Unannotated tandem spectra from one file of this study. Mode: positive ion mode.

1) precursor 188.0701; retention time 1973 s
strong (>30%): 146.0151
medium (5-30%): 143.9796
weak (<5%): 170.0434

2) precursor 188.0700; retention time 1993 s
strong (>30%): 145.9367
medium (5-30%): 144.0385
weak (<5%): 170.0428

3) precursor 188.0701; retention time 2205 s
strong (>30%): 145.9445
medium (5-30%): 143.9762
weak (<5%): 142.0591 169.9874

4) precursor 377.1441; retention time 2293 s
strong (>30%): 243.0922
medium (5-30%): 244.0693 359.1721
weak (<5%): 334.2567 360.2489

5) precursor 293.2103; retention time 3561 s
strong (>30%): 275.1950
medium (5-30%): 205.1512 257.0990
weak (<5%): 121.0621 131.0990 146.9540 187.1500 203.1119 207.1031 211.0272 235.2035 236.9331 239.1255 247.0876

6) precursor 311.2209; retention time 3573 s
strong (>30%): 275.1670 293.2181
weak (<5%): 121.0498 163.1900 172.9157 181.9800 194.9525 213.0336 237.0280 239.1258 251.1712 253.1048 257.1433

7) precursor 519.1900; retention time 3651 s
strong (>30%): 183.9039 482.0704 501.1856
medium (5-30%): 176.9004 195.1785 284.1202 290.1929 301.1299 307.9302 321.7272 339.2221 348.1810 356.8581 411.4121 436.8803 447.3071 449.0134 452.4714 470.1232 483.5798 484.2131 498.7459

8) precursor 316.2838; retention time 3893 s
strong (>30%): 280.2664 298.2689
medium (5-30%): 262.3000
weak (<5%): 94.9875 108.8928 118.9856 135.0982 151.1859 221.2332 233.2862 239.2464 245.2951 263.2360 268.1012 299.1903

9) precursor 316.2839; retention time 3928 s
strong (>30%): 280.3163 298.2712
weak (<5%): 108.9884 121.0351 133.0552 134.9899 137.0699 149.1333 151.0194 161.1435 219.2375 221.2802 233.2089 237.2176 245.2184 251.3110 262.2560 263.3007 267.1037 268.1901 281.1980 299.0958

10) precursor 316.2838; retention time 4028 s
strong (>30%): 280.2492 298.2643
weak (<5%): 109.1029 120.9541 133.0262 137.0415 151.0276 221.1711 233.0583 239.0139 245.2209 262.2092 263.1747 266.9379 271.8915

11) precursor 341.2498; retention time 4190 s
strong (>30%): 323.2384
medium (5-30%): 247.2122
weak (<5%): 109.0346 121.0454 122.9151 135.0555 137.0643 143.0234 146.9596 149.0329 160.9974 173.0924 175.0415 189.0481 202.9173 211.0910 217.1970 225.1283 295.1704 297.3620 299.2003 305.1971

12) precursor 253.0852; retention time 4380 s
strong (>30%): 150.9531
medium (5-30%): 128.9071 151.8474 197.1717 225.0641 238.0177
weak (<5%): 95.0315 102.9973 105.0315 145.0297 154.0205 167.0849 169.1715 179.2103 179.8975 181.9946 184.8300 187.1965 210.0428 211.0947 239.2579

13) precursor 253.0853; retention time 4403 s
strong (>30%): 150.9734
medium (5-30%): 128.9117 151.9524 225.0747 235.2075 238.0833
weak (<5%): 103.9860 155.2000 165.1340 166.1526 167.0355 178.9834 182.1141 183.1334 185.1504 190.2018 194.9107 197.0751 210.1907 211.1905 220.2329 239.1128

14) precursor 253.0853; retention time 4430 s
strong (>30%): 150.9595
medium (5-30%): 128.9081 152.0087 225.0750 235.0727 238.1160
weak (<5%): 93.1274 103.0862 123.0531 134.8835 141.1712 142.0716 146.9016 169.0317 175.1216 178.9779 195.2305 197.0200 212.1022 217.1624 239.2699

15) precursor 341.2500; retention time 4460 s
strong (>30%): 323.2431
medium (5-30%): 215.1166 247.2797 305.2409
weak (<5%): 107.0011 109.0848 121.0373 134.9364 143.0372 147.0757 149.1551 157.1052 160.9993 169.0700 175.0863 201.2139 217.1597 231.1193 245.2508 255.1656 295.3209 299.2259

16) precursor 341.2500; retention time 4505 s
strong (>30%): 323.2452
medium (5-30%): 247.2482
weak (<5%): 109.1201 121.0394 135.0535 149.1395 151.0965 161.0087 163.0133 173.0783 175.1162 187.0401 205.1758 211.1866 217.0818 245.1186 295.0805 299.2712 305.3096 313.2843 324.2574

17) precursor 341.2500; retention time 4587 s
strong (>30%): 323.2373
medium (5-30%): 247.2666
weak (<5%): 106.8799 109.0052 120.9063 134.9709 137.0148 146.9980 149.1272 157.0630 161.0828 163.0966 165.1479 173.0279 175.0592 189.1366 217.0162 231.1307 305.3130

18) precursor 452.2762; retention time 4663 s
strong (>30%): 311.3474 434.1465
weak (<5%): 391.1422 409.2102 434.7695

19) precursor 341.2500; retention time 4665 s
strong (>30%): 323.2454
medium (5-30%): 247.2718
weak (<5%): 109.0992 120.9210 135.0273 146.8661 149.0813 161.0421 169.1188 174.9308 177.0893 187.0260 231.0947 245.2648 299.2751 305.2412

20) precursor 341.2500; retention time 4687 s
strong (>30%): 323.2403
weak (<5%): 109.0918 121.0202 123.0584 135.1151 143.0580 147.0231 149.0855 156.9589 161.0722 163.0409 173.0301 187.0910 217.1025 231.2089 247.2119 299.1539 305.3492

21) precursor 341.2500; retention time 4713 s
strong (>30%): 323.2462
weak (<5%): 106.9961 109.0892 121.0388 123.0569 132.9710 135.0632 142.9650 146.9682 148.9878 161.0307 172.9592 175.0874 182.9919 187.0986 203.1244 205.1537 217.1552 231.2315 245.2123 299.1343 305.2269

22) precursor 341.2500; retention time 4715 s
strong (>30%): 323.2438
medium (5-30%): 247.2317
weak (<5%): 108.9889 121.0467 123.0026 132.9665 135.0720 142.9541 146.9926 149.0690 157.0476 160.9818 163.1613 173.1014 174.9141 203.0049 211.0667 217.1856 245.1516 295.2513 305.1591

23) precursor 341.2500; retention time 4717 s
strong (>30%): 323.2458
weak (<5%): 106.9405 109.0063 121.0119 123.1401 134.9917 147.0268 149.0391 151.1762 157.0742 160.9660 175.0449 176.9084 186.8214 189.0764 217.1816 231.1834 245.2477 255.2441 299.2672 305.1478 324.3239

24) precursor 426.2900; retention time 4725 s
strong (>30%): 372.3201 390.2613 408.2703
medium (5-30%): 264.1358 320.2675 324.2854 330.2496 344.1890 348.3237 354.3507 360.2644
weak (<5%): 226.1450 246.1831 278.1600 290.2564 294.1422 304.2829 308.3588 314.3780 336.3570 378.2851 409.0549

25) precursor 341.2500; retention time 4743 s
strong (>30%): 323.2393
medium (5-30%): 247.1155
weak (<5%): 106.9609 108.9778 121.0790 123.0285 132.9415 135.0721 146.9586 149.0787 160.9661 163.0814 165.1615 172.9774 175.0691 188.8708 217.1088 231.2102 245.1509 299.1172 305.2567

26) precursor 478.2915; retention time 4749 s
strong (>30%): 337.2717
weak (<5%): 460.2813

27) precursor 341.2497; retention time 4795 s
strong (>30%): 323.2471
weak (<5%): 106.8974 109.0604 121.0083 122.9939 135.0018 146.9865 148.9660 161.0385 163.0821 173.0527 175.0724 189.0395 203.1034 217.0770 231.2197 245.1707 247.1829 299.1404 305.2538

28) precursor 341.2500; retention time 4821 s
strong (>30%): 323.2338
medium (5-30%): 247.2054
weak (<5%): 106.9982 109.0334 120.9995 123.0700 135.0840 143.0405 147.0005 149.0916 157.1327 160.9467 174.9934 203.1448 217.0866 231.0612 245.1866 259.1605 299.2578 305.1500

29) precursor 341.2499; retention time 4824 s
strong (>30%): 323.2361
medium (5-30%): 247.2704
weak (<5%): 109.0249 121.0011 123.0527 135.0141 142.9747 146.9719 149.0493 161.0744 163.0366 175.0358 187.0926 189.1187 217.1713 231.1626 245.1198 299.2405 305.2399

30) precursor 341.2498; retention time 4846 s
strong (>30%): 323.2412
medium (5-30%): 247.2745
weak (<5%): 108.9325 120.9524 123.0451 135.0746 143.0341 146.9669 148.9228 160.9535 173.0715 175.0449 187.0188 188.9502 191.0815 203.1376 231.1366 245.1768 299.2577 305.2565

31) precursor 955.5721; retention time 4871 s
strong (>30%): 478.1495
medium (5-30%): 337.3254 460.2023
weak (<5%): 417.1523 478.7758

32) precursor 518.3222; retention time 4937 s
strong (>30%): 183.9970 500.4283

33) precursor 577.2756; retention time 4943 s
strong (>30%): 335.2365 559.1938
medium (5-30%): 243.2318 261.2195 317.2445 415.1663
weak (<5%): 175.1519 213.0307 275.1097 277.1324 281.3029 299.2906 423.2667

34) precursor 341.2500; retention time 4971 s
strong (>30%): 323.2293
weak (<5%): 108.9900 120.9870 122.9586 135.0179 146.9339 149.0915 151.0653 157.0002 160.9796 163.0158 173.0803 177.1070 203.0771 217.0957 231.0548 245.1788 247.2755 259.2764 299.2401 305.3265 341.2511

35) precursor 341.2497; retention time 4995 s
strong (>30%): 323.2395
medium (5-30%): 135.0009 217.1331 247.2640
weak (<5%): 107.0436 109.0776 121.0509 147.0201 149.0794 150.9985 156.9723 161.0017 169.0234 173.0049 186.9649 189.0948 231.1650 245.2127 295.3127 299.1990 305.3585 313.2293

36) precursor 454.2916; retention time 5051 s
strong (>30%): 313.2760
weak (<5%): 436.2365

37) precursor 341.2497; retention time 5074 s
strong (>30%): 323.2437
medium (5-30%): 134.9928 231.0809 247.3001
weak (<5%): 106.9186 108.9535 120.9509 122.9853 143.0664 149.1139 151.1325 157.0556 160.8435 162.9839 173.0765 183.0329 186.9652 205.1060 217.1226 245.2011 299.1939 305.2464

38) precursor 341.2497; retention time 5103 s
strong (>30%): 323.2339
medium (5-30%): 120.9726 135.0603 247.1840
weak (<5%): 106.8980 109.0170 123.0298 143.0400 149.0697 157.0095 160.9652 165.1291 168.9977 171.0105 173.0650 187.1074 196.9588 205.1330 245.0394 299.1992 305.2581

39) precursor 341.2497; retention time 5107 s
strong (>30%): 323.2325
medium (5-30%): 120.9720 134.9970 247.2506
weak (<5%): 107.0229 108.9882 122.8992 132.8464 143.0289 149.0211 150.9801 156.9363 172.9073 177.0776 183.1510 187.0882 205.0785 231.0072 245.1847 259.0989 299.0954 305.2582

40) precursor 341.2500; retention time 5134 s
strong (>30%): 323.2438
medium (5-30%): 121.0139 135.0768 247.3102
weak (<5%): 106.9882 108.9822 132.8899 143.0424 149.0987 157.0813 163.1628 165.0612 169.0948 173.0428 183.0574 187.1279 211.0378 223.2695 245.0911 259.1391 299.3668 305.2550

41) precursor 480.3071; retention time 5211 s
strong (>30%): 339.2592
weak (<5%): 462.1381

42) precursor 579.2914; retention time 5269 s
strong (>30%): 337.2848 561.1916
medium (5-30%): 245.3002 317.0611 335.1618
weak (<5%): 224.9989 243.1776 261.0849 263.2976 299.0983 425.2756

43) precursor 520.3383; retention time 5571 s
strong (>30%): 184.0557 502.4121
weak (<5%): 258.1259

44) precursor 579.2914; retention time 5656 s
strong (>30%): 337.3128 561.2007
medium (5-30%): 317.0522 335.1995
weak (<5%): 243.0842 245.1509 261.0846 263.2107 299.1047 319.3718 425.2618

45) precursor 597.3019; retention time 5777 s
strong (>30%): 262.0073
medium (5-30%): 181.9454 184.8236 580.3499
weak (<5%): 202.8766 243.9350 337.3860 338.2643 502.3941 562.3170

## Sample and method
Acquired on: LTQ-FT
